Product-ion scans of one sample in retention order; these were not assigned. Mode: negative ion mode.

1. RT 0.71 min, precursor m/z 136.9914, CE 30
	41.9985  1
	64.9703  2
	66.0097  2
	73.0295  1
	79.9575  7
	82.9608  1
	93.0346  19
	109.9421  100
	110.9461  7
	111.9376  99
	136.9913  15

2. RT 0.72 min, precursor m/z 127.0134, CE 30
	41.9984  80
	79.9573  69
	82.9460  95
	84.0202  54
	99.9942  53
	127.0140  100

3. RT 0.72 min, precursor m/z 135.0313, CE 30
	79.9573  24
	80.9651  7
	109.9421  100
	118.9688  1

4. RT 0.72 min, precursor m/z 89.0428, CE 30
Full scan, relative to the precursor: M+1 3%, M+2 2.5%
	44.0143  5
	54.0575  5
	89.0428  100

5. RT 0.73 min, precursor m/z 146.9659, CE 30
	61.9883  100
	66.0097  4
	92.0128  3
	119.0237  2
	146.9656  3

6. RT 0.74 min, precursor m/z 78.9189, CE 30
	46.0227  5
	78.9188  100

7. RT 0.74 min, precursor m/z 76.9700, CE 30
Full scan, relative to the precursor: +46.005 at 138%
	76.9700  100

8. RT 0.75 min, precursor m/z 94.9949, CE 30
	76.9700  100
	77.9696  2

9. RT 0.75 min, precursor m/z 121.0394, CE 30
	41.0146  7
	41.9986  11
	61.9884  21
	66.0100  10
	70.0297  4
	76.9703  6
	77.9697  7
	78.9667  8
	79.9573  100
	81.9536  7
	89.9658  10
	93.0207  68
	94.0243  5

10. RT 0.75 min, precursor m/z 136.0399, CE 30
	66.0100  1
	79.9574  10
	109.9422  100
	109.9736  1
	110.9460  2
	118.9683  1

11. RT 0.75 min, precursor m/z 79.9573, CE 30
	40.0192  11
	79.9573  100

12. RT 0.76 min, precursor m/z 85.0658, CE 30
	40.0068  49
	41.9986  100
	85.0656  42

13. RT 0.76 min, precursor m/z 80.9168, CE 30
	79.9574  1
	80.0016  1
	80.9168  100
	80.9650  2

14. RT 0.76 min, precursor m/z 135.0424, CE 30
	66.0098  2
	79.9574  16
	80.9652  3
	93.0205  1
	108.0317  1
	109.9421  100
	118.9686  1
	135.0424  2

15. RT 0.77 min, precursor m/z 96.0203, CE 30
	76.9701  100
	77.9697  11
	78.9667  4
	79.9574  2
	96.0205  7

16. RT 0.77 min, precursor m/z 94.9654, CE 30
	76.9699  100
	77.9696  2
	79.9571  1

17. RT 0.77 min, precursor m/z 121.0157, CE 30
	41.0144  5
	41.9985  13
	65.0147  4
	66.0097  14
	76.9700  5
	77.9695  5
	78.9668  5
	79.9572  100
	80.9170  21
	81.9532  7
	88.0402  4
	89.9651  8
	93.0206  99
	94.0240  5
	121.0150  81

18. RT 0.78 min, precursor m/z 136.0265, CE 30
	66.0095  1
	79.9572  7
	93.0201  1
	109.9418  100
	110.9465  1
	118.9679  1

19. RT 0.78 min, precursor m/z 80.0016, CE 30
	78.9188  100
	79.9574  1
	80.0016  1

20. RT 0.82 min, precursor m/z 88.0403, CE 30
	41.9986  71
	43.0191  44
	44.0144  47
	88.0405  100

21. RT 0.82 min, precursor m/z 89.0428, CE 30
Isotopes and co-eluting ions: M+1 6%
	43.0191  4
	89.0428  100

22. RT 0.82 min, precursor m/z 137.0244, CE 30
	66.0097  1
	79.9573  3
	109.9420  100
	110.9463  6
	111.9375  96
	118.9681  2
	137.0260  2

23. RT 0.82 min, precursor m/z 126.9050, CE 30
	41.9985  1
	79.9573  1
	82.0298  1
	83.0501  1
	95.9522  1
	126.9050  100

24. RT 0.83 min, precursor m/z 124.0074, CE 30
	41.9985  1
	44.9982  3
	58.0298  1
	59.0138  4
	64.9702  4
	78.9859  1
	79.9573  86
	81.0458  5
	81.9531  5
	82.0297  4
	94.9807  100
	95.9853  2
	96.9767  7
	124.0066  4

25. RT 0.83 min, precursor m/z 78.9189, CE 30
	78.9188  100

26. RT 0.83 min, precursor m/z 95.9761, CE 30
	76.9700  100
	77.9695  11
	78.9666  4
	79.9573  2
	95.9759  8

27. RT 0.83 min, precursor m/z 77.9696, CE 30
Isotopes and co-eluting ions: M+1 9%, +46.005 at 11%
	46.7571  48
	47.3051  58
	48.7398  48
	77.9696  100

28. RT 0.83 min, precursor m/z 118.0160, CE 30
	44.9982  6
	59.0138  4
	60.9753  5
	66.0097  9
	71.0140  5
	73.0296  14
	76.9700  100
	78.9189  10
	89.0239  4
	90.0099  10
	94.9805  14
	99.9259  5
	101.0064  16
	118.0158  32

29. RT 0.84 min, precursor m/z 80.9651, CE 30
	79.9573  1
	80.9168  100
	80.9650  2

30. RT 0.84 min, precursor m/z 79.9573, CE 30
	78.9189  100
	78.9670  1
	79.9574  2
	80.0015  2

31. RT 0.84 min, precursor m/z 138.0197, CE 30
	110.9462  1
	111.9374  100
	112.9381  4
	138.0195  4

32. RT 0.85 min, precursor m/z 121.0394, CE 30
	41.0145  2
	41.9985  5
	61.9883  13
	65.0144  2
	65.9986  2
	66.0098  6
	70.0299  6
	76.9700  7
	77.9696  6
	78.9668  7
	79.0172  1
	79.0301  2
	79.9573  100
	80.9168  21
	80.9568  2
	81.9532  6
	88.0404  2
	89.9652  7
	90.0098  2
	92.0260  1
	92.0506  2
	93.0206  40
	94.0238  2
	94.9807  5
	95.9796  4
	96.9775  6
	103.0220  2
	119.0170  3

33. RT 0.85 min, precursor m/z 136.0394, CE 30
	66.0097  1
	79.9573  3
	109.9420  100
	110.9461  1
	118.9683  2

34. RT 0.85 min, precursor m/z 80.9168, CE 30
	79.9573  1
	80.0017  1
	80.9168  100
	80.9651  2

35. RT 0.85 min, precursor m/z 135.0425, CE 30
	66.0098  2
	79.9574  6
	93.0205  1
	109.9421  100
	118.9683  1
	135.0424  2

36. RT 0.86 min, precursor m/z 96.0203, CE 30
	76.9700  100
	77.9695  10
	78.9667  4
	79.9572  1
	96.0202  6

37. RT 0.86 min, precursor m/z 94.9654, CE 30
	76.9700  100
	77.9694  2
	94.9654  15

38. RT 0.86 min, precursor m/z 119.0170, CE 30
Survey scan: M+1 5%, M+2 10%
	41.0145  10
	41.9985  17
	61.9883  9
	65.0145  9
	66.0098  17
	76.9700  10
	77.9697  7
	78.9665  7
	79.0177  6
	79.9573  89
	80.0367  4
	80.9167  18
	89.9654  10
	92.0507  5
	93.0207  100
	103.0226  6

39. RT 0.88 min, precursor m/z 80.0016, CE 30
	78.9187  100
	79.0175  1
	79.9571  2
	80.0015  3

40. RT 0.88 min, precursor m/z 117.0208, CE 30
	72.0173  15
	73.0293  11
	90.0096  17
	99.9258  53
	117.0206  100

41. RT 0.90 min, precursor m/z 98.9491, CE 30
	40.0193  7
	41.9986  23
	55.0191  10
	90.9209  4
	98.9490  100

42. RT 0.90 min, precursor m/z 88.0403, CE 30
	41.9986  81
	43.0189  97
	44.0142  100
	53.9990  61
	88.0409  78

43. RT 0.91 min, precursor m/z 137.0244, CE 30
	79.9574  2
	80.9653  1
	109.9421  100
	110.9394  1
	110.9463  7
	111.9375  98
	118.9681  2

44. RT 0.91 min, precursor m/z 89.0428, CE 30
	43.0189  5
	73.0113  5
	89.0428  100

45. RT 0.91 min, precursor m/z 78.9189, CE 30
	78.9189  100

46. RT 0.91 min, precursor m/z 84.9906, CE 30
	41.0145  21
	41.9985  29
	57.9934  13
	70.0034  9
	82.0718  11
	84.9907  100

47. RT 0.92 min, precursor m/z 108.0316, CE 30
	65.0149  10
	65.9986  14
	66.0097  100
	108.0319  61

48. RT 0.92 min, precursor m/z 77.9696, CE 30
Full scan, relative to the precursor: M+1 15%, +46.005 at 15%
	43.4220  62
	49.8526  54
	60.4715  63
	63.2467  58
	77.9695  100

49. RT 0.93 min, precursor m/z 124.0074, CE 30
	41.9986  3
	44.9981  3
	58.0298  2
	59.0139  5
	64.9702  5
	79.9573  87
	80.9568  2
	81.0458  4
	81.9532  5
	82.0297  4
	94.9808  100
	95.9846  2
	96.9767  7
	96.9842  2
	124.0064  2

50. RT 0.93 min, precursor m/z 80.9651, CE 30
	79.9572  1
	80.0016  1
	80.9168  100
	80.9651  2

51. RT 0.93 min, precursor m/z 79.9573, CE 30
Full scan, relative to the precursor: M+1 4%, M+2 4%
	78.9188  100
	79.0174  1
	79.9574  2
	80.0015  2

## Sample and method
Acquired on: Thermo Orbitrap Exploris 120
Study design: Untargeted metabolomics of wild-type and CRISPR TIGAR-knockout HT-29 Cl.16E goblet-like colon cells grown in bicarbonate-free DMEM with dialyzed serum. The design compares knockout with wild type, three biological replicates each, to see effects on the pentose phosphate pathway.
Run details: run type: pooled QC; material: Tumor cells; chromatography: HILIC; ACQUITY UPLC BEH Amide (150 x 2.1 mm, 1.7 μm)
Data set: Comparative Untargeted Metabolomics of TIGAR-Knockout and Control HT29 CL.16E Cells
